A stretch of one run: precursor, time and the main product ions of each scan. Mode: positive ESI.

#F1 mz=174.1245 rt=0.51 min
[122.0241, 309]|[128.1094, 428]|[136.9335, 151]|[144.9573, 238]|[150.0168, 198]|[167.9543, 198]|[174.1251, 999].

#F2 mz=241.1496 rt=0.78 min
[85.0629, 999]|[138.9044, 527]|[154.9456, 527]|[165.9764, 610]|[175.1882, 860]|[178.1181, 860]|[215.0169, 555]|[222.1129, 472]|[228.0262, 694]|[239.1655, 694].

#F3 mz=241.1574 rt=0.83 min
[136.0350, 45]|[180.9586, 61]|[205.1337, 110]|[216.9167, 39]|[241.1551, 999].

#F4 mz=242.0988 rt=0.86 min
[126.0921, 111]|[144.1043, 82]|[186.0428, 160]|[199.0325, 122]|[214.0847, 67]|[224.0463, 122]|[242.0975, 999].

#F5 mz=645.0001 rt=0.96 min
[249.8428, 370]|[362.8127, 388]|[401.3130, 832]|[413.1763, 500]|[456.0094, 666]|[464.9584, 518]|[539.4470, 888]|[622.0457, 407]|[645.0046, 999].

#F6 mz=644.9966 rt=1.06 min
[196.9928, 510]|[330.0078, 638]|[350.8513, 446]|[351.8986, 468]|[448.7987, 383]|[467.0053, 468]|[476.1862, 659]|[490.2917, 383]|[522.7310, 510]|[525.9733, 404]|[546.9902, 999]|[559.9456, 574]|[595.6651, 510]|[645.0039, 765].

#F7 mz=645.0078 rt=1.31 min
[110.0976, 767]|[300.9280, 395]|[302.8428, 767]|[369.1850, 790]|[398.8986, 999]|[403.7918, 720]|[426.8175, 627]|[441.0688, 557]|[477.8982, 534]|[482.7725, 627]|[494.2938, 813]|[498.7753, 372]|[518.9445, 465]|[545.0793, 511]|[545.9155, 581]|[564.9988, 511]|[599.6466, 395]|[601.9982, 604]|[623.0153, 557]|[645.0037, 906].

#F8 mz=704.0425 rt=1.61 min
[197.0783, 59]|[307.9112, 111]|[347.0045, 72]|[352.9193, 72]|[356.9099, 69]|[370.8884, 102]|[436.6745, 79]|[441.9240, 75]|[470.0038, 69]|[518.9119, 62]|[546.7394, 62]|[556.9604, 56]|[570.7991, 62]|[587.2263, 52]|[589.3176, 72]|[602.0212, 170]|[609.9418, 118]|[610.9518, 69]|[630.0674, 79]|[642.6712, 56]|[642.7980, 52]|[644.0123, 999]|[645.0286, 305]|[657.0410, 105]|[659.0096, 56]|[659.6838, 62]|[678.0418, 92]|[680.8082, 56]|[688.8485, 62].

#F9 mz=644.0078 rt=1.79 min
[144.0632, 99]|[247.0303, 62]|[274.8356, 65]|[280.1682, 73]|[296.9197, 62]|[324.7958, 65]|[359.1980, 82]|[408.7003, 73]|[412.7690, 71]|[426.7801, 71]|[475.7468, 71]|[483.8949, 71]|[495.8455, 113]|[544.9186, 45]|[546.5317, 73]|[552.3340, 124]|[556.9609, 82]|[559.1276, 82]|[568.1151, 54]|[599.4819, 85]|[602.0117, 45]|[624.0155, 51]|[642.2365, 76]|[644.0086, 999].

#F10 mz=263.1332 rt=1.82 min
[84.9573, 97]|[123.0781, 75]|[161.1320, 86]|[188.1499, 68]|[193.0652, 90]|[229.0682, 83]|[240.9129, 101]|[261.0757, 75]|[261.1337, 999]|[263.1357, 288].

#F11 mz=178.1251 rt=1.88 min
[84.9595, 68]|[101.0034, 59]|[119.0476, 59]|[150.0602, 87]|[154.9411, 61]|[159.9696, 106]|[172.9516, 59]|[178.1235, 999].

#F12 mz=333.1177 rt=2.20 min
[133.0900, 60]|[145.1000, 69]|[149.0592, 65]|[157.1033, 46]|[158.9305, 93]|[187.1478, 72]|[211.0747, 38]|[218.9233, 69]|[227.2036, 53]|[239.0817, 55]|[241.0012, 74]|[257.1149, 55]|[258.8602, 65]|[259.0101, 53]|[259.0892, 69]|[275.1036, 132]|[276.0773, 43]|[286.3045, 91]|[316.1671, 38]|[317.1368, 41]|[333.1178, 999].

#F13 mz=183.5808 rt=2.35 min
[97.9724, 527]|[113.9590, 222]|[125.0644, 319]|[141.9640, 597]|[145.8998, 527]|[149.9833, 291]|[159.9698, 971]|[160.9700, 416]|[161.0036, 236]|[161.0503, 347]|[161.0694, 999]|[163.0290, 999]|[177.9813, 264].

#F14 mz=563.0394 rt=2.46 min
[157.0092, 107]|[178.9243, 95]|[228.9129, 67]|[228.9486, 55]|[253.1323, 55]|[293.0143, 999]|[293.0627, 89]|[294.0128, 95]|[294.1023, 76]|[295.1560, 150]|[311.0228, 208]|[313.0151, 76]|[313.0978, 55]|[334.1100, 89]|[335.0015, 61]|[360.9753, 58]|[378.9812, 92]|[424.7484, 73]|[436.4616, 119]|[450.8371, 58]|[453.1194, 58]|[453.2090, 116]|[456.2059, 73]|[462.5025, 116]|[466.9104, 73]|[492.9104, 61]|[512.0455, 73]|[516.9798, 61]|[524.0474, 61]|[524.1917, 70]|[528.5023, 64]|[532.9344, 92]|[536.8597, 49]|[536.9403, 67].

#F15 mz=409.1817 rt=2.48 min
[140.0637, 58]|[192.9825, 46]|[207.0532, 41]|[214.9866, 40]|[240.9462, 32]|[285.0340, 58]|[313.9701, 44]|[315.7760, 35]|[317.8419, 33]|[340.2219, 30]|[349.1904, 67]|[349.2445, 52]|[350.1841, 55]|[359.8865, 41]|[362.7756, 50]|[383.9774, 41]|[407.1420, 106]|[407.1893, 999]|[409.1835, 671].

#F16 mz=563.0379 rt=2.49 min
[156.0129, 81]|[208.0365, 35]|[217.9542, 32]|[271.0310, 37]|[290.0146, 40]|[293.0142, 999]|[294.0145, 99]|[294.1627, 34]|[294.8947, 36]|[295.0098, 140]|[295.1423, 32]|[295.9971, 30]|[311.0190, 128]|[326.9955, 48]|[363.0127, 32]|[366.9817, 30]|[414.2336, 35]|[481.2700, 32]|[523.1019, 31]|[525.1045, 36].

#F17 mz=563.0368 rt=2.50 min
[125.0610, 60]|[147.0640, 109]|[178.9779, 50]|[188.9573, 56]|[248.9268, 109]|[271.0335, 87]|[290.1510, 70]|[290.9265, 37]|[293.0129, 999]|[293.1781, 52]|[294.0208, 136]|[296.1722, 37]|[297.1565, 47]|[311.0245, 76]|[312.0516, 78]|[344.1095, 50]|[351.9864, 45]|[358.8332, 39]|[417.9940, 62]|[427.1110, 52]|[429.1786, 52]|[463.1103, 56]|[481.2768, 37]|[492.9677, 56]|[495.2043, 39]|[504.1094, 70]|[520.1445, 41]|[521.9815, 52]|[525.1971, 43]|[541.0268, 64]|[560.3121, 33]|[561.1547, 41]|[561.2496, 52].

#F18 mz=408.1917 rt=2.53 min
[127.0336, 132]|[135.0724, 117]|[147.0386, 161]|[177.0505, 156]|[195.1199, 88]|[198.0986, 97]|[210.9177, 122]|[237.0065, 88]|[269.0964, 97]|[298.9500, 141]|[316.0820, 107]|[338.1715, 107]|[344.9980, 97]|[345.1863, 136]|[348.0621, 97]|[349.1801, 687]|[350.1799, 102]|[352.9746, 97]|[359.2402, 170]|[361.2251, 151]|[378.9390, 166]|[382.9686, 112]|[383.0779, 180]|[402.2515, 117]|[406.1939, 93]|[408.1911, 999].

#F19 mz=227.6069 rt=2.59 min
[87.0643, 242]|[122.0714, 227]|[131.0820, 144]|[142.9935, 204]|[149.0214, 219]|[161.0650, 999]|[163.0273, 371]|[180.1037, 166]|[183.0056, 272]|[183.0771, 386]|[185.1028, 136]|[186.9580, 174]|[189.0442, 378]|[199.0917, 310]|[205.0896, 984]|[225.0628, 144].

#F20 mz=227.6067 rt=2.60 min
[112.0513, 186]|[113.0351, 306]|[137.1093, 231]|[139.0544, 216]|[145.0165, 500]|[149.0215, 142]|[161.0678, 276]|[163.0295, 999]|[165.1950, 134]|[169.1223, 142]|[174.0737, 224]|[176.0002, 194]|[176.9743, 231]|[180.1494, 261]|[181.9494, 157]|[183.0734, 246]|[184.0769, 283]|[184.9672, 127]|[186.9548, 172]|[202.0494, 179]|[205.0879, 209]|[207.0523, 507]|[209.1177, 209]|[211.0560, 186]|[221.9231, 231].

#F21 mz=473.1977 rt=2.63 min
[80.9482, 49]|[126.0998, 61]|[133.0841, 61]|[196.9261, 54]|[217.9413, 56]|[239.0899, 52]|[252.8945, 82]|[279.1197, 54]|[288.1616, 49]|[330.1933, 45]|[339.0633, 40]|[345.1169, 101]|[361.1822, 77]|[376.8490, 47]|[395.1647, 63]|[396.1021, 42]|[427.2009, 38]|[436.8293, 47]|[438.2386, 56]|[455.1938, 59]|[471.2334, 40]|[473.1989, 999].

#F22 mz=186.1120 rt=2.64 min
[98.9852, 83]|[100.9933, 60]|[119.9509, 69]|[119.9972, 54]|[126.0921, 999]|[135.9466, 72]|[149.0235, 125]|[163.0071, 81]|[168.1020, 134]|[178.0397, 63]|[186.1153, 874].

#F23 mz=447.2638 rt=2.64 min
[87.0465, 100]|[89.0607, 152]|[103.0405, 137]|[133.0874, 231]|[147.0641, 94]|[175.0939, 66]|[177.1124, 74]|[191.0904, 102]|[222.1421, 44]|[235.1129, 58]|[245.1405, 33]|[251.1573, 33]|[279.1469, 59]|[296.1802, 40]|[383.2132, 30]|[385.2154, 33]|[411.2206, 43]|[411.9982, 30]|[429.2320, 999]|[430.2368, 178]|[431.2428, 34]|[447.2684, 103].

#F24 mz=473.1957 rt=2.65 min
[131.0115, 53]|[165.0507, 70]|[177.0797, 72]|[181.0815, 81]|[221.1343, 56]|[244.9094, 106]|[253.1182, 58]|[269.9697, 97]|[270.9437, 67]|[274.9703, 56]|[308.1324, 58]|[312.0277, 89]|[351.1332, 92]|[353.9808, 58]|[377.0149, 86]|[383.1501, 95]|[389.1588, 103]|[405.2080, 61]|[409.0571, 61]|[414.9463, 58]|[421.0182, 64]|[451.0448, 45]|[470.9175, 78]|[471.0753, 75]|[473.1909, 999].

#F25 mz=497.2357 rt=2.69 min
[87.0445, 40]|[221.0051, 34]|[236.9641, 40]|[265.1074, 45]|[273.1794, 34]|[301.0876, 55]|[302.8357, 33]|[306.1747, 31]|[322.0637, 53]|[335.1168, 36]|[340.1887, 61]|[352.1799, 28]|[386.8702, 27]|[436.9264, 28]|[440.3156, 30]|[449.0158, 28]|[461.1146, 34]|[494.2042, 50]|[495.2015, 31]|[495.2403, 260]|[497.2379, 999].

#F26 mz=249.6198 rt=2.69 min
[120.0517, 245]|[124.0868, 158]|[124.9942, 199]|[128.0648, 140]|[135.1160, 111]|[139.0544, 380]|[145.0153, 169]|[156.0731, 152]|[159.1011, 164]|[161.0678, 409]|[162.0640, 187]|[163.0285, 239]|[174.0740, 391]|[189.0537, 263]|[198.9906, 146]|[205.0927, 368]|[207.0147, 93]|[207.0539, 502]|[207.0867, 123]|[219.0388, 222]|[224.9255, 146]|[227.0255, 140]|[227.1040, 999]|[233.0693, 526].

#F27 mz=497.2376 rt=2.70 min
[310.1569, 46]|[342.0930, 33]|[363.1530, 31]|[437.2367, 203]|[495.1714, 40]|[495.2400, 999]|[497.2375, 446].

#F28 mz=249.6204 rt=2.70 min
[133.0623, 333]|[145.0180, 313]|[161.0630, 490]|[163.0286, 431]|[181.0347, 265]|[183.0805, 372]|[189.0245, 216]|[190.0248, 411]|[196.0865, 216]|[202.0239, 294]|[207.0512, 999]|[220.0714, 216]|[227.1031, 989]|[229.1022, 411]|[231.0977, 196]|[233.0743, 206].

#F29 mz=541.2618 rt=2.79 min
[122.0681, 35]|[159.1103, 72]|[238.1256, 33]|[266.9167, 30]|[301.2088, 31]|[349.1334, 42]|[409.0899, 39]|[411.2252, 36]|[424.8379, 38]|[474.8481, 35]|[481.2616, 218]|[482.2583, 33]|[498.3493, 36]|[510.9771, 44]|[539.1340, 45]|[539.2064, 47]|[539.2672, 999]|[541.2645, 799].

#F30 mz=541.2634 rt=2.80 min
[481.2624, 137]|[539.2682, 999]|[541.2620, 107].

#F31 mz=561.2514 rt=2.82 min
[115.0728, 77]|[117.0936, 94]|[176.1115, 55]|[177.1111, 91]|[189.0579, 80]|[195.0630, 61]|[199.0904, 63]|[217.0669, 69]|[234.8887, 66]|[239.0621, 66]|[265.0981, 77]|[281.1506, 63]|[296.9454, 80]|[301.1684, 61]|[302.8316, 86]|[306.9669, 77]|[310.8956, 55]|[331.1501, 61]|[343.1799, 63]|[344.9934, 63]|[372.9922, 55]|[377.0816, 58]|[401.8401, 77]|[413.1567, 63]|[429.1543, 55]|[436.4035, 69]|[440.1237, 55]|[444.7767, 97]|[445.0746, 75]|[451.1861, 141]|[460.8760, 83]|[492.5203, 80]|[492.9847, 63]|[495.1844, 61]|[532.7354, 94]|[561.2547, 999].

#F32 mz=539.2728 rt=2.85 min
[114.0578, 39]|[135.0903, 40]|[163.0318, 52]|[169.1056, 49]|[193.0418, 40]|[195.1018, 44]|[265.0421, 37]|[308.9968, 34]|[336.9763, 42]|[339.0545, 61]|[339.6866, 39]|[345.4209, 52]|[351.0029, 34]|[371.1272, 51]|[395.3128, 39]|[405.1408, 61]|[413.1525, 35]|[417.8428, 30]|[439.2096, 44]|[446.0427, 27]|[452.1801, 45]|[456.1486, 44]|[456.8091, 29]|[481.2594, 83]|[482.2752, 35]|[488.9799, 35]|[495.0397, 35]|[512.9938, 32]|[523.1931, 30]|[524.9378, 30]|[537.2886, 32]|[539.2713, 999].

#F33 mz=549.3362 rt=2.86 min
[87.0452, 31]|[89.0604, 494]|[90.0644, 60]|[103.0380, 38]|[131.0714, 69]|[133.0870, 775]|[134.0916, 53]|[175.0958, 62]|[177.1138, 533]|[221.1375, 143]|[222.1447, 34]|[265.1681, 80]|[283.1765, 41]|[309.1918, 54]|[327.2024, 44]|[353.2175, 33]|[415.2615, 34]|[459.2814, 31]|[503.3090, 93]|[547.3331, 999]|[549.3443, 32].

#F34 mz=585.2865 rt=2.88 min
[131.0563, 31]|[259.0378, 34]|[375.2132, 39]|[382.0708, 69]|[390.1870, 32]|[480.8603, 32]|[497.5523, 37]|[525.2912, 153]|[553.9900, 31]|[583.2045, 43]|[583.2978, 999]|[585.2921, 804].

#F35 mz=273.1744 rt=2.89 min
[115.0664, 999]|[139.1129, 704]|[174.0247, 590]|[176.0231, 590]|[230.8932, 522]|[251.0414, 681]|[261.0463, 704]|[269.0298, 500].

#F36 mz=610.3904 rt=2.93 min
[89.0604, 242]|[133.0867, 269]|[177.1131, 118]|[221.1373, 38]|[591.3583, 410]|[592.3615, 146]|[608.3854, 999]|[610.3894, 60].

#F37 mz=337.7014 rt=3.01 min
[89.0597, 727]|[90.0640, 314]|[124.0789, 276]|[133.0885, 999]|[134.0901, 226]|[139.0554, 167]|[144.0781, 627]|[145.0164, 125]|[155.0972, 159]|[161.0658, 318]|[163.1156, 125]|[164.0286, 142]|[166.0878, 134]|[177.1209, 205]|[183.0842, 125]|[188.1066, 602]|[191.1223, 130]|[200.1291, 150]|[205.0889, 155]|[207.0565, 364]|[209.0618, 146]|[210.1016, 155]|[233.0733, 297]|[248.0555, 130]|[256.1416, 138]|[293.1343, 150]|[315.1564, 385]|[315.6617, 251]|[318.0863, 226]|[321.1252, 171]|[329.1899, 447]|[334.0115, 130]|[335.8747, 155].

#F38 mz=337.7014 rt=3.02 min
[84.1032, 92]|[89.0615, 999]|[90.0653, 89]|[91.0639, 107]|[125.0347, 98]|[125.0841, 101]|[133.0870, 438]|[144.0798, 389]|[154.0871, 115]|[163.0297, 158]|[166.0927, 596]|[177.1129, 233]|[179.1187, 130]|[181.0384, 207]|[185.0870, 170]|[188.1032, 132]|[196.0918, 98]|[202.9608, 109]|[207.0585, 216]|[210.1141, 167]|[225.0686, 164]|[232.1321, 164]|[249.0866, 115]|[251.0752, 138]|[265.0716, 84]|[283.1693, 222]|[284.1435, 89]|[285.1566, 92]|[292.1442, 89]|[293.1452, 156]|[303.1091, 164]|[307.1754, 193]|[315.1553, 248]|[323.0732, 89]|[329.1890, 665]|[329.6893, 279].

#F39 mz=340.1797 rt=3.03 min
[116.0662, 87]|[119.0901, 115]|[122.0598, 65]|[134.9968, 65]|[141.0702, 74]|[147.1213, 109]|[167.0949, 82]|[177.1227, 68]|[182.0780, 104]|[223.1660, 65]|[247.0106, 76]|[252.0657, 79]|[272.1375, 74]|[294.0028, 63]|[297.0905, 57]|[301.0766, 74]|[310.9694, 63]|[323.1758, 55]|[324.2065, 44]|[336.8514, 44]|[340.1788, 999].

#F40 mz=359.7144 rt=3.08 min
[80.0553, 126]|[89.0608, 999]|[90.0641, 147]|[103.0869, 84]|[122.0638, 86]|[124.0809, 130]|[133.0848, 515]|[134.0989, 103]|[139.0891, 75]|[144.0513, 88]|[144.0768, 279]|[146.0940, 88]|[166.0886, 452]|[167.0980, 111]|[177.1112, 400]|[188.1019, 107]|[210.1193, 440]|[232.1292, 121]|[233.0752, 98]|[240.1124, 75]|[243.0279, 80]|[251.0810, 109]|[265.1753, 96]|[277.0954, 80]|[283.1702, 100]|[298.1696, 218]|[327.2006, 73]|[329.1953, 77]|[340.2038, 80]|[340.7203, 358]|[341.2179, 176]|[351.2041, 517]|[351.7050, 191]|[358.0111, 138].

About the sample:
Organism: Homo sapiens
Mass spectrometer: maXis impact HD
Extract: 90% ethanol-water
Material: stool (fecal swab)
Method: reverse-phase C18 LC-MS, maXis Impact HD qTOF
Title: American Gut Phase 1 - Metabolomics
Accession: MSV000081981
